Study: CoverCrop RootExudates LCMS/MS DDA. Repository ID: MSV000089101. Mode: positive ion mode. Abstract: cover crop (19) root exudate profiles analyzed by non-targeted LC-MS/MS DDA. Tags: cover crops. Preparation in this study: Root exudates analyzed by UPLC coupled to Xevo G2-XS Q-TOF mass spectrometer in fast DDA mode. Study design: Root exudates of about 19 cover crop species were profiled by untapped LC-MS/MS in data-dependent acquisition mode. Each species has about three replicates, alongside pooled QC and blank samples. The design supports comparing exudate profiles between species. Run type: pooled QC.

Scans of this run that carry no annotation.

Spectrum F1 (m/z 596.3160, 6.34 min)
  156.103   480
  260.132   422
  267.071   418
  294.191   513
  323.148   422
  375.209   822
  375.226   999
  418.149   712
  431.839   563
  458.204   571

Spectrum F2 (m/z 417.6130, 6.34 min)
  146.063   203
  165.094   104
  235.085   124
  241.086   103
  286.105   343
  299.116   157
  300.120   136
  308.115   999
  321.124   201
  404.152   108

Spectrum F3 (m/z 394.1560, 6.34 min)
  81.074   692
  184.111   634
  207.121   845
  219.137   624
  291.156   884
  294.244   816
  312.250   951
  376.163   653
  376.216   701
  377.320   999

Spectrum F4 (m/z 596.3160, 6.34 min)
  210.153   999
  267.069   765
  295.127   523
  305.172   531
  323.011   585
  409.665   788
  410.312   578
  418.144   867
  457.261   601
  578.318   585

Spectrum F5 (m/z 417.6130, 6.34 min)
  120.044   93
  235.079   75
  235.094   110
  241.080   99
  241.287   103
  273.229   78
  286.102   273
  299.106   137
  308.117   999
  309.114   114

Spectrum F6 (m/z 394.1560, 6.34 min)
  99.049   588
  137.141   568
  189.060   561
  197.079   698
  235.116   622
  237.099   575
  294.244   999
  312.259   684
  317.196   595
  353.233   684

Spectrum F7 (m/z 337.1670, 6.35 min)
  147.119   109
  163.074   123
  181.082   192
  221.116   517
  228.110   116
  261.149   341
  279.154   999
  280.162   112
  319.191   207
  337.171   134

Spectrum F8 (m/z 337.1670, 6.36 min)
  123.044   89
  147.117   67
  181.086   77
  221.120   212
  231.189   92
  261.150   96
  275.198   79
  279.160   999
  280.155   75
  319.192   77

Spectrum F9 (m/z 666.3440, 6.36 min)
  149.071   662
  209.052   651
  324.220   575
  422.212   597
  466.210   999
  474.691   673
  558.672   825
  634.325   554
  648.312   662
  658.990   749

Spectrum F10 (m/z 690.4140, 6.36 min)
  89.063   472
  99.044   820
  133.087   502
  177.115   502
  347.209   341
  381.221   308
  672.433   292
  673.404   575
  674.410   438
  690.420   999

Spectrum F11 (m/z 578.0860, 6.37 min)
  149.023   479
  207.065   999
  226.051   69
  287.249   71
  297.038   82
  309.051   60
  352.995   132
  355.083   170
  411.039   695
  412.038   61

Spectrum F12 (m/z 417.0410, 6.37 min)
  114.095   212
  143.093   131
  149.019   123
  171.008   177
  229.048   999
  240.117   163
  251.036   96
  286.106   114
  308.111   135
  308.123   129
